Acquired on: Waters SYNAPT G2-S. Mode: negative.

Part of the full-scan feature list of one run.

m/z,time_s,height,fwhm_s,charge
836.664,684,2.3e2,81,-
185.006,684,2.3e2,64,-
766.746,684,2.0e2,28,-
172.940,684,1.9e2,69,-
431.185,684,1.8e2,51,-
233.970,684,1.7e2,36,-
796.679,684,1.6e2,20,-
806.728,688,4.5e2,76,-
689.822,688,2.7e2,31,-
309.149,688,1.9e2,64,-
532.790,688,1.5e2,36,-
432.851,692,6.1e2,25,-
706.783,692,3.7e2,23,-
528.838,692,2.7e2,79,-
838.670,692,2.5e2,31,-
698.765,692,1.7e2,20,-
569.817,692,1.6e2,71,-
402.905,696,4.0e2,16,-
832.725,696,3.2e2,48,-
794.687,696,3.1e2,48,-
196.022,696,3.0e2,79,-
168.989,696,2.5e2,40,-
780.726,696,2.5e2,44,-
166.954,696,2.1e2,43,-
278.967,696,2.1e2,48,-
408.844,696,2.0e2,25,-
736.738,700,6.9e2,25,-
794.696,700,4.0e2,28,-
341.200,700,3.5e2,28,-
684.728,700,2.1e2,68,-
757.803,700,1.6e2,52,-
228.882,704,3.5e2,64,-
726.711,704,3.0e2,40,-
410.855,704,2.1e2,64,-
746.762,704,2.1e2,23,-
590.730,704,1.7e2,25,-
246.036,704,1.7e2,61,-
842.691,704,1.6e2,20,-
688.813,709,1.5e3,28,-
178.050,709,8.5e2,261,-
